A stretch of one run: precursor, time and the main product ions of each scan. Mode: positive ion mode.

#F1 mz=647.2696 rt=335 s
m/z 299.1375 intensité 100
m/z 647.2701 intensité 24
m/z 300.1418 intensité 21
m/z 441.1645 intensité 15
m/z 443.1806 intensité 13
m/z 301.1173 intensité 10
m/z 327.1323 intensité 10
m/z 255.1116 intensité 9
m/z 190.0844 intensité 8
m/z 205.0961 intensité 7

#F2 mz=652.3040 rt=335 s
m/z 443.1804 intensité 100
m/z 299.1370 intensité 80
m/z 441.1646 intensité 80
m/z 301.1510 intensité 37
m/z 300.1402 intensité 36
m/z 528.2316 intensité 34
m/z 445.1927 intensité 33
m/z 327.1322 intensité 29
m/z 444.1825 intensité 24
m/z 442.1699 intensité 23

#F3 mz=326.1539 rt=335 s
m/z 299.1365 intensité 100
m/z 124.0738 intensité 56
m/z 225.1007 intensité 50
m/z 240.1200 intensité 26
m/z 163.0892 intensité 22
m/z 239.1111 intensité 17
m/z 211.1221 intensité 17
m/z 301.1476 intensité 17
m/z 197.1036 intensité 16
m/z 271.1048 intensité 16

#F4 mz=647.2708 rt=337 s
m/z 299.1380 intensité 100
m/z 300.1414 intensité 20
m/z 647.2703 intensité 19
m/z 441.1648 intensité 12
m/z 327.1332 intensité 12
m/z 443.1812 intensité 12
m/z 255.1126 intensité 10
m/z 301.1170 intensité 9
m/z 301.1512 intensité 8
m/z 313.1548 intensité 7

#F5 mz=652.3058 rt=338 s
m/z 301.1565 intensité 100
m/z 443.1873 intensité 66
m/z 445.1965 intensité 64
m/z 299.1396 intensité 59
m/z 315.1743 intensité 39
m/z 441.1704 intensité 33
m/z 302.1646 intensité 29
m/z 300.1443 intensité 26
m/z 446.2038 intensité 18
m/z 444.1852 intensité 18

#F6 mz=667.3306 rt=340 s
m/z 459.2100 intensité 100
m/z 427.1845 intensité 27
m/z 460.2165 intensité 25
m/z 315.1676 intensité 21
m/z 302.1605 intensité 18
m/z 385.1735 intensité 17
m/z 457.1977 intensité 15
m/z 209.1261 intensité 13
m/z 329.1501 intensité 12
m/z 299.1393 intensité 9

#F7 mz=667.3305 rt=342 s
m/z 459.2104 intensité 100
m/z 315.1696 intensité 27
m/z 460.2148 intensité 18
m/z 302.1642 intensité 18
m/z 385.1728 intensité 18
m/z 457.1976 intensité 17
m/z 301.1508 intensité 13
m/z 209.1293 intensité 13
m/z 427.1840 intensité 11
m/z 313.1592 intensité 10

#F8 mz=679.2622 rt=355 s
m/z 329.1493 intensité 100
m/z 315.0953 intensité 61
m/z 188.0694 intensité 37
m/z 233.0918 intensité 28
m/z 301.1535 intensité 26
m/z 269.1279 intensité 21
m/z 543.2129 intensité 15
m/z 544.2230 intensité 15
m/z 330.1516 intensité 14
m/z 316.0966 intensité 14

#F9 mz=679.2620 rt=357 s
m/z 329.1472 intensité 100
m/z 315.0966 intensité 84
m/z 313.1529 intensité 44
m/z 233.0910 intensité 26
m/z 188.0690 intensité 22
m/z 301.1548 intensité 22
m/z 330.1573 intensité 19
m/z 543.2150 intensité 17
m/z 162.0546 intensité 15
m/z 269.1263 intensité 15

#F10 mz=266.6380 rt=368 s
m/z 184.0728 intensité 100
m/z 104.1033 intensité 71
m/z 216.9779 intensité 71
m/z 190.9621 intensité 65
m/z 172.9500 intensité 53
m/z 198.9673 intensité 47
m/z 124.9982 intensité 36
m/z 136.9297 intensité 32
m/z 154.9387 intensité 30
m/z 162.9452 intensité 28

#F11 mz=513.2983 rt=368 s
m/z 457.2288 intensité 100
m/z 104.1058 intensité 41
m/z 311.2551 intensité 31
m/z 146.9814 intensité 21
m/z 184.0709 intensité 9
m/z 447.1802 intensité 8
m/z 476.3051 intensité 7
m/z 216.9774 intensité 5
m/z 311.1855 intensité 4
m/z 458.2256 intensité 4

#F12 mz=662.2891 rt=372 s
m/z 313.1530 intensité 100
m/z 314.1583 intensité 27
m/z 255.1099 intensité 14
m/z 455.1775 intensité 14
m/z 662.2907 intensité 11
m/z 457.1963 intensité 10
m/z 315.1316 intensité 9
m/z 341.1466 intensité 8
m/z 315.1554 intensité 7
m/z 205.0944 intensité 7

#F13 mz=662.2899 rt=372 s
m/z 313.1538 intensité 100
m/z 314.1559 intensité 24
m/z 455.1818 intensité 15
m/z 255.1136 intensité 13
m/z 457.1941 intensité 12
m/z 341.1459 intensité 11
m/z 329.1441 intensité 9
m/z 184.0740 intensité 9
m/z 315.1333 intensité 9
m/z 300.1435 intensité 8

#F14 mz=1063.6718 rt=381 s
m/z 520.3379 intensité 100
m/z 544.3378 intensité 94
m/z 184.0712 intensité 47
m/z 545.3417 intensité 27
m/z 521.3414 intensité 25
m/z 104.1051 intensité 24
m/z 1063.6704 intensité 20
m/z 542.3196 intensité 8
m/z 502.3279 intensité 6
m/z 522.3442 intensité 5

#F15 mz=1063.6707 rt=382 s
m/z 520.3375 intensité 100
m/z 544.3389 intensité 84
m/z 184.0721 intensité 61
m/z 104.1057 intensité 37
m/z 521.3419 intensité 28
m/z 542.3220 intensité 27
m/z 545.3416 intensité 24
m/z 483.2469 intensité 12
m/z 1063.6643 intensité 10
m/z 543.3235 intensité 9

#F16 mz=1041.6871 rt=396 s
m/z 496.3377 intensité 100
m/z 546.3534 intensité 90
m/z 184.0721 intensité 50
m/z 104.1061 intensité 25
m/z 547.3581 intensité 24
m/z 497.3414 intensité 21
m/z 1041.6908 intensité 12
m/z 518.3197 intensité 7
m/z 478.3262 intensité 6
m/z 528.3472 intensité 5

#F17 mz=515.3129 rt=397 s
m/z 459.2505 intensité 100
m/z 104.1044 intensité 56
m/z 313.2736 intensité 27
m/z 184.0706 intensité 25
m/z 146.9814 intensité 19
m/z 478.3258 intensité 10
m/z 314.2626 intensité 7
m/z 460.2492 intensité 6
m/z 216.9741 intensité 6
m/z 479.3444 intensité 5

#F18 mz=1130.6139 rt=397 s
m/z 518.3198 intensité 100
m/z 459.2460 intensité 34
m/z 519.3240 intensité 25
m/z 184.0727 intensité 20
m/z 104.1059 intensité 16
m/z 522.3532 intensité 10
m/z 460.2503 intensité 7
m/z 520.3273 intensité 6

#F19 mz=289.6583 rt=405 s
m/z 214.9373 intensité 100
m/z 184.0707 intensité 79
m/z 256.0035 intensité 78
m/z 272.9877 intensité 49
m/z 124.9984 intensité 29
m/z 237.9914 intensité 25
m/z 188.9253 intensité 25
m/z 240.1033 intensité 24
m/z 231.9301 intensité 24
m/z 270.9653 intensité 21

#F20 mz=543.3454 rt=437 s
m/z 487.2770 intensité 100
m/z 104.1060 intensité 29
m/z 184.0723 intensité 26
m/z 341.3058 intensité 21
m/z 146.9808 intensité 21
m/z 299.0557 intensité 20
m/z 506.3606 intensité 7
m/z 281.0475 intensité 5
m/z 300.0595 intensité 5
m/z 216.9750 intensité 4

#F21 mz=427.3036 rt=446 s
m/z 427.3037 intensité 100
m/z 184.0741 intensité 23
m/z 345.2134 intensité 16
m/z 86.0962 intensité 12
m/z 425.2247 intensité 11
m/z 198.9645 intensité 8
m/z 263.2367 intensité 6
m/z 180.9536 intensité 6
m/z 251.0757 intensité 6
m/z 266.2426 intensité 6

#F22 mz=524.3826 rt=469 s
m/z 184.0715 intensité 100
m/z 241.0200 intensité 14
m/z 125.0037 intensité 12
m/z 104.0923 intensité 12
m/z 313.2789 intensité 12
m/z 405.2141 intensité 9
m/z 81.0613 intensité 8
m/z 193.0976 intensité 8
m/z 407.2135 intensité 7
m/z 339.2611 intensité 7

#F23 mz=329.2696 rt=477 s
m/z 184.0722 intensité 100
m/z 236.2380 intensité 39
m/z 124.9979 intensité 20
m/z 133.0991 intensité 13
m/z 264.2678 intensité 12
m/z 147.1135 intensité 11
m/z 105.0689 intensité 10
m/z 237.2358 intensité 10
m/z 91.0505 intensité 9
m/z 161.1290 intensité 8

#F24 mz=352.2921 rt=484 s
m/z 184.0718 intensité 100
m/z 264.2669 intensité 49
m/z 124.9976 intensité 15
m/z 265.2718 intensité 12
m/z 86.0953 intensité 7
m/z 185.0755 intensité 5
m/z 256.2617 intensité 3

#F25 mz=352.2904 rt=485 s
m/z 184.0723 intensité 100
m/z 264.2672 intensité 48
m/z 124.9986 intensité 19
m/z 265.2698 intensité 12
m/z 185.0740 intensité 5
m/z 86.0948 intensité 4

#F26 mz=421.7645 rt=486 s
m/z 184.0712 intensité 100
m/z 163.0163 intensité 28
m/z 190.9986 intensité 13
m/z 189.0044 intensité 13
m/z 185.0106 intensité 12
m/z 195.0687 intensité 11
m/z 176.9861 intensité 11
m/z 124.9980 intensité 11
m/z 154.9995 intensité 11
m/z 169.0186 intensité 10

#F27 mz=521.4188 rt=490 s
m/z 184.0723 intensité 100
m/z 109.0965 intensité 13
m/z 124.9935 intensité 12
m/z 101.0591 intensité 10
m/z 104.1067 intensité 10
m/z 105.1109 intensité 9
m/z 264.2675 intensité 8
m/z 501.3949 intensité 8
m/z 391.3438 intensité 7
m/z 225.0484 intensité 7

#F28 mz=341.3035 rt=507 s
m/z 184.0725 intensité 100
m/z 124.9982 intensité 33
m/z 264.2665 intensité 23
m/z 262.2499 intensité 22
m/z 95.0844 intensité 17
m/z 86.0950 intensité 12
m/z 82.0679 intensité 11
m/z 341.2997 intensité 10
m/z 185.0734 intensité 10
m/z 262.2131 intensité 8

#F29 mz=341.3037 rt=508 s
m/z 184.0723 intensité 100
m/z 262.2505 intensité 30
m/z 124.9982 intensité 23
m/z 264.2667 intensité 21
m/z 86.0980 intensité 11
m/z 341.3069 intensité 7
m/z 109.1013 intensité 5
m/z 121.0930 intensité 5
m/z 265.2626 intensité 4
m/z 263.2527 intensité 4

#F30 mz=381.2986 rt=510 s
m/z 184.0748 intensité 100
m/z 124.9958 intensité 14
m/z 236.2365 intensité 14
m/z 185.0754 intensité 13
m/z 258.0036 intensité 11
m/z 109.0982 intensité 9
m/z 191.0058 intensité 9
m/z 264.2629 intensité 8
m/z 231.9311 intensité 8
m/z 260.2337 intensité 7

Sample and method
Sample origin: Homo sapiens
Mass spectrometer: maXis
Run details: material: plasma
Study: S aureus infection biomarkers
Keywords: GNPS, Metabolomics, plasma, human
MassIVE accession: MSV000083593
